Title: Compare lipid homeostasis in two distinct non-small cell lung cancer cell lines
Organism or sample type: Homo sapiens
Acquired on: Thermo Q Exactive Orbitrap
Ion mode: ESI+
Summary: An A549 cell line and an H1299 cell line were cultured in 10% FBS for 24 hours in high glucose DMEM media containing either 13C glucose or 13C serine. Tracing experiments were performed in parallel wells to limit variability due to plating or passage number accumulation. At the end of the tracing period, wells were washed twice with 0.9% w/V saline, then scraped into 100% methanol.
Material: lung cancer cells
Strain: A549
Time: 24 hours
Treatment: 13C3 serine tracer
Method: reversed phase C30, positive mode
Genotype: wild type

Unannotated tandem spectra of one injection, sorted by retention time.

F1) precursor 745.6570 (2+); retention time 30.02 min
dominant	384.326 / 401.353
major	387.345 / 105.070 / 386.341 / 385.329
minor	665.596 / 131.085 / 404.371 / 402.356 / 355.297 / 60.081 / 403.370 / 117.070 / 122.096 / 668.612 / 59.060 / 367.299 / 106.073
trace	91.991 / 187.148 / 145.101

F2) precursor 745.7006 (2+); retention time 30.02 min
dominant	384.326 / 401.352
major	387.345 / 105.070 / 386.342 / 385.330
minor	131.086 / 665.594 / 402.358 / 355.300 / 117.070 / 404.372 / 403.366 / 60.081 / 668.615 / 122.096 / 356.304 / 145.101 / 367.299 / 106.073
trace	59.061 / 401.405 / 286.218 / 664.588 / 157.101 / 368.305

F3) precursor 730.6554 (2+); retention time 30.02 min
dominant	386.341 / 384.326
major	105.070 / 401.352 / 403.368
minor	131.085 / 667.612 / 355.299 / 117.070 / 122.096
trace	145.101

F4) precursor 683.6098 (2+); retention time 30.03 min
dominant	384.325 / 647.635 / 382.386 / 383.390 / 100.112
major	105.070 / 401.352 / 381.384
minor	117.070 / 131.085 / 101.115 / 365.360 / 355.299 / 366.365 / 117.138 / 364.358 / 145.101 / 367.301 / 386.343 / 83.085
trace	647.743 / 215.180 / 173.132

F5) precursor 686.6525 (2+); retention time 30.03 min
dominant	387.345 / 386.341 / 105.070 / 385.329
major	384.326
minor	404.372 / 402.355 / 106.073 / 131.085 / 117.070 / 403.368 / 122.096 / 401.351 / 356.301 / 355.301
trace	145.101 / 668.613 / 118.073 / 95.085 / 81.070

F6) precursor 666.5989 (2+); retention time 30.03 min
dominant	100.112 / 648.647 / 384.402 / 382.386 / 381.383
major	383.399 / 117.138
minor	367.375 / 365.360 / 101.115 / 366.373 / 364.357 / 83.085
trace	118.142 / 117.070

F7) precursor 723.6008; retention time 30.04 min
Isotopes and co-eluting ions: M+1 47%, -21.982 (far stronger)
dominant	723.600
trace	59.049 / 59.060 / 366.120 / 495.260 / 101.097 / 53.043 / 53.934

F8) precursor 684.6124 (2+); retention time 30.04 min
dominant	385.329 / 105.070 / 384.325
major	382.387 / 131.086 / 383.390 / 100.112 / 648.636 / 402.356 / 117.070 / 401.353 / 386.341
minor	384.396 / 106.073 / 355.297 / 101.115 / 356.304 / 145.101 / 381.383 / 118.050 / 365.360 / 366.364 / 132.089 / 83.085 / 95.085 / 387.345 / 117.138 / 368.300 / 159.116 / 122.097 / 118.073 / 367.301 / 91.991 / 173.133 / 69.070 / 81.070

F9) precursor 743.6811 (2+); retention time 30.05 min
dominant	59.061
major	58.065 / 386.340 / 105.070 / 384.324 / 387.344
minor	385.329 / 336.899 / 104.938 / 296.744 / 131.085 / 88.901 / 74.096 / 172.422 / 113.431 / 60.699 / 89.270 / 93.356 / 52.251
trace	89.050 / 53.794

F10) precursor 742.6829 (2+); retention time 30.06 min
dominant	386.340 / 58.065 / 384.325 / 105.070
major	401.353 / 403.367
minor	74.096 / 131.085 / 355.299 / 117.070 / 667.610 / 145.101 / 215.406 / 267.512 / 122.096 / 300.991 / 146.015 / 141.878 / 111.843 / 81.455 / 147.852 / 322.986 / 94.769 / 74.864 / 100.512 / 147.351 / 69.133 / 73.215 / 61.691
trace	60.339

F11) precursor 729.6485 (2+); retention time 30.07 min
dominant	384.326 / 412.357 / 105.070
major	401.352 / 386.341 / 131.085 / 429.384 / 117.070
minor	355.300 / 385.328 / 145.101 / 693.625 / 403.367 / 383.330 / 122.096 / 402.354 / 173.132 / 387.341 / 187.148 / 367.297 / 201.163
trace	159.116 / 83.086 / 95.085 / 143.085 / 81.070 / 88.971 / 395.329 / 106.073 / 77.260 / 171.257 / 394.221 / 229.196 / 344.728 / 171.116 / 286.216

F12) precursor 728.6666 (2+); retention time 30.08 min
dominant	384.326 / 401.351
major	105.070 / 386.341 / 131.085
minor	355.298 / 647.637 / 117.070 / 665.594 / 100.112 / 122.096 / 170.153 / 145.101 / 321.488 / 187.148 / 104.194 / 252.887 / 255.630 / 209.509 / 67.994
trace	498.632 / 80.295 / 68.957 / 66.756

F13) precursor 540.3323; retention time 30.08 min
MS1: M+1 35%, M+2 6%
dominant	143.872 / 79.940 / 59.049 / 67.964

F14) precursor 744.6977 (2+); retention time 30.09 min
dominant	386.341 / 384.325
major	105.070 / 401.352 / 403.367
minor	59.061 / 60.081 / 122.096 / 355.298 / 131.086 / 667.610 / 117.070
trace	367.299 / 145.101 / 400.356

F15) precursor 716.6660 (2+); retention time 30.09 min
dominant	386.341 / 384.326 / 105.070
major	401.353 / 403.369 / 358.310
minor	122.096 / 131.086 / 355.299 / 117.070 / 375.334 / 667.606 / 145.101 / 387.343
trace	101.060 / 60.081 / 201.163 / 416.377 / 59.049 / 272.201 / 388.346 / 106.074

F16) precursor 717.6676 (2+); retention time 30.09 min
dominant	105.070 / 384.325
major	401.352 / 387.344 / 417.347 / 386.341 / 372.325 / 385.327 / 131.085 / 399.334 / 382.311
minor	122.096 / 117.070 / 400.320 / 402.355 / 355.298 / 145.101 / 663.580 / 359.314 / 365.281 / 681.589 / 95.085 / 404.373 / 143.085 / 120.080 / 159.117
trace	157.101 / 403.366 / 358.310 / 199.148 / 201.164 / 69.070 / 173.132 / 81.070 / 83.085 / 169.101

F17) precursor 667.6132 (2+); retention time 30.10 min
dominant	386.341 / 105.070
major	384.326 / 100.112 / 649.649 / 383.393 / 384.401 / 382.388
minor	385.406 / 131.085 / 117.070 / 101.115 / 381.384 / 117.138 / 145.101 / 355.300 / 122.096 / 365.359 / 366.366 / 401.351 / 367.373 / 83.085
trace	403.365 / 143.085 / 368.376 / 364.357

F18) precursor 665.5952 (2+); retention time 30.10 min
dominant	383.399 / 381.383 / 100.112 / 647.644
major	366.372 / 364.357 / 117.138
minor	83.085 / 384.326

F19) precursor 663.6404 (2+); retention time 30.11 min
dominant	381.383 / 495.266 / 100.112
major	439.202 / 645.629 / 551.328
minor	364.355 / 383.140 / 117.139 / 57.070 / 607.385 / 383.398 / 327.076 / 83.085
trace	366.087 / 91.999 / 158.592 / 102.909 / 218.507 / 228.264 / 89.040 / 78.250

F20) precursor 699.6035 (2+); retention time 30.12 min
dominant	384.326 / 105.070
major	401.352 / 382.309 / 399.338 / 400.364 / 417.344 / 131.085
minor	117.070 / 122.096 / 355.299 / 145.101 / 400.318 / 663.582 / 365.284 / 367.297 / 681.589 / 386.340 / 143.085 / 187.148 / 120.081
trace	83.085 / 100.112 / 169.100 / 398.337 / 201.164 / 213.164 / 347.269 / 173.131 / 159.116 / 157.101 / 133.102 / 154.430 / 92.946 / 95.086 / 57.070

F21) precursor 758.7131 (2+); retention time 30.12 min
dominant	74.096 / 384.326
major	414.373 / 105.070 / 401.352
minor	58.065 / 386.340 / 355.297 / 117.070 / 431.398 / 131.086 / 145.101
trace	403.369 / 122.096 / 695.642

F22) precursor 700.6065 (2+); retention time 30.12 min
dominant	105.070 / 384.326 / 385.328
major	386.341 / 401.361 / 383.311 / 131.086 / 117.070 / 122.096 / 664.576 / 402.355
minor	355.299 / 106.073 / 400.355 / 358.308 / 417.344 / 382.310 / 145.102 / 143.016 / 505.289 / 159.116 / 95.086 / 103.275 / 297.738 / 137.715 / 121.664 / 265.863 / 180.587 / 69.982 / 65.772 / 102.582

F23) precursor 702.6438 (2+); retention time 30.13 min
dominant	385.329 / 384.326
major	402.355 / 105.070 / 401.352 / 131.085
minor	117.070 / 666.601 / 356.302 / 355.299 / 145.101 / 106.073 / 358.310 / 368.303 / 122.096 / 367.300 / 132.089
trace	187.148 / 159.117 / 118.073 / 201.163 / 143.085 / 173.132

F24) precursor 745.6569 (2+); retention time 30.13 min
dominant	384.325 / 401.352 / 387.344
major	386.341 / 105.070 / 385.328 / 665.595
minor	131.086 / 355.299 / 402.353 / 404.370 / 117.070 / 60.081 / 403.367 / 145.101 / 367.297 / 59.060 / 122.096 / 356.300 / 668.617
trace	106.073 / 294.535

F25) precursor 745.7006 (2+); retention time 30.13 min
dominant	384.326 / 401.352
major	387.345 / 105.070 / 386.341 / 385.329
minor	131.085 / 665.598 / 402.356 / 403.368 / 355.301 / 404.372 / 60.081 / 117.070 / 668.612 / 122.097 / 145.101 / 59.061 / 106.073
trace	356.302 / 159.117 / 367.298 / 173.132

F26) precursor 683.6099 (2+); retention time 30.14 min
dominant	384.325 / 382.386 / 647.635 / 383.389 / 100.112
major	401.352 / 381.383 / 105.070 / 131.085
minor	365.360 / 101.115 / 355.298 / 117.070 / 366.363 / 117.138 / 364.358 / 145.101 / 367.299
trace	386.341 / 83.086 / 122.096 / 159.117 / 173.132 / 109.101 / 95.085 / 645.625 / 157.101 / 665.600

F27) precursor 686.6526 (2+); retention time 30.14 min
dominant	387.344 / 105.070 / 386.341 / 385.329
major	384.325
minor	106.073 / 402.356 / 131.085 / 404.371 / 403.368 / 122.096 / 117.070 / 401.352 / 356.302 / 668.615 / 145.101
trace	132.089 / 95.085 / 355.299 / 201.164

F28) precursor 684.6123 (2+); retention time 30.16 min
dominant	385.329 / 384.325 / 105.070
major	648.639 / 383.390 / 382.388 / 131.085 / 402.355 / 100.112 / 401.352 / 117.070
minor	356.303 / 386.341 / 384.392 / 101.115 / 381.383 / 118.050 / 355.298 / 145.101 / 106.073 / 365.360 / 122.096 / 368.303 / 366.363 / 132.089 / 118.073 / 95.086 / 81.070 / 201.163 / 91.054
trace	173.132 / 120.081 / 666.593 / 159.117 / 187.148 / 157.100

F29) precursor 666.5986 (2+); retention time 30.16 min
dominant	100.112 / 648.647 / 384.402 / 382.386 / 381.383
major	383.399 / 117.138
minor	101.115 / 367.375 / 365.360 / 364.357 / 366.372
trace	83.085 / 118.142 / 55.054 / 105.070

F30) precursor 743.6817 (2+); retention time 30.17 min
dominant	59.061
major	58.065 / 387.347 / 384.326 / 386.340
minor	385.330 / 105.070 / 401.353 / 74.096 / 402.356 / 404.367 / 351.641 / 522.236 / 115.454 / 231.878
trace	57.034 / 115.751 / 92.340 / 106.348 / 53.610 / 140.253 / 79.469 / 61.598

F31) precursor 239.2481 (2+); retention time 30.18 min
dominant	239.248
minor	157.170 / 116.968
trace	89.059 / 197.041 / 117.971 / 196.039 / 130.159 / 179.108 / 171.136 / 65.846 / 87.247 / 95.913 / 114.262 / 66.323 / 60.274

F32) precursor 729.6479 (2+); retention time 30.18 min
dominant	384.325 / 412.357 / 105.070
major	401.352 / 386.341 / 131.086 / 429.385 / 117.070
minor	385.329 / 355.298 / 145.101 / 122.096 / 693.627 / 383.330 / 403.367 / 402.356 / 367.300 / 143.086 / 95.085 / 173.132
trace	201.164 / 395.330 / 300.232 / 356.300 / 120.081 / 387.345 / 69.070 / 195.117 / 209.584 / 199.148 / 187.148 / 215.178 / 135.117 / 83.085

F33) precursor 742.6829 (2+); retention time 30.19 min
dominant	386.341 / 58.065 / 384.326
major	105.070 / 401.352 / 74.096
minor	403.367 / 131.086 / 414.373 / 117.070 / 355.297 / 483.156 / 569.390 / 74.652 / 63.405 / 160.198 / 53.779 / 185.540 / 71.290 / 88.921 / 60.081 / 54.615 / 119.648 / 163.454 / 88.677 / 53.614 / 70.475 / 78.873
trace	91.659 / 65.511

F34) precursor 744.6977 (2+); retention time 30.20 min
dominant	386.341 / 384.326
major	105.070 / 401.352 / 403.368
minor	60.081 / 59.061 / 131.085 / 117.070 / 355.297 / 667.614 / 122.096
trace	145.101 / 382.311

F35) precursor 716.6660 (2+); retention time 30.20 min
dominant	386.341 / 384.325 / 105.070
major	401.352 / 358.310
minor	403.369 / 131.085 / 355.301 / 117.070 / 375.336 / 667.608 / 367.297 / 122.096 / 372.324 / 145.100
trace	387.344 / 60.081 / 215.178 / 59.060 / 385.329 / 388.345 / 59.049 / 101.060 / 91.991

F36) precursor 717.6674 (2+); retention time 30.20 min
dominant	384.325 / 105.070
major	401.352 / 387.344 / 382.310 / 386.342 / 417.346 / 372.325 / 385.329 / 131.086
minor	399.336 / 117.070 / 122.096 / 400.321 / 355.300 / 402.353 / 663.579 / 358.310 / 359.313 / 145.101 / 668.610 / 159.117 / 143.085 / 403.367 / 384.275 / 106.073 / 367.297 / 681.594 / 91.991
trace	365.283 / 187.149 / 404.370 / 95.086 / 81.070 / 173.133 / 91.054

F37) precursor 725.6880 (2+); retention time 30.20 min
dominant	381.383 / 645.630
major	100.112 / 364.356
minor	648.645 / 117.139 / 512.614 / 384.326 / 59.049 / 165.585 / 274.938 / 288.043 / 89.538 / 325.998
trace	185.568 / 193.103 / 119.029 / 185.070 / 53.865 / 65.151 / 95.324 / 97.204 / 53.407

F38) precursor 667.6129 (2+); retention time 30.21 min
dominant	386.341 / 105.070
major	384.326 / 649.650 / 100.112 / 384.401 / 382.386 / 383.393
minor	385.406 / 131.085 / 101.115 / 117.070 / 381.383 / 122.096 / 117.139 / 366.367 / 355.299 / 401.351 / 145.101 / 367.374 / 365.359 / 368.382 / 83.086
trace	403.365 / 101.110 / 173.132 / 367.300 / 159.117

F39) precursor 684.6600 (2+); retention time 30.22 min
dominant	385.328 / 384.326 / 105.070
major	648.639 / 402.355 / 382.386 / 131.086 / 100.112 / 383.390 / 117.070 / 401.352 / 386.341
minor	145.101 / 384.393 / 381.382 / 106.073 / 365.360 / 101.115 / 132.089 / 118.050 / 356.300 / 355.297 / 122.097 / 385.278 / 366.364 / 187.148
trace	117.139 / 83.085 / 97.101 / 216.183 / 157.101 / 159.116 / 367.300 / 666.612 / 646.622 / 118.073

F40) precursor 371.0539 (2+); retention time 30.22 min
dominant	195.036
major	116.968 / 129.054 / 111.044
minor	101.060 / 147.065 / 71.085 / 57.070 / 310.997 / 268.950
trace	118.984 / 329.157 / 184.856
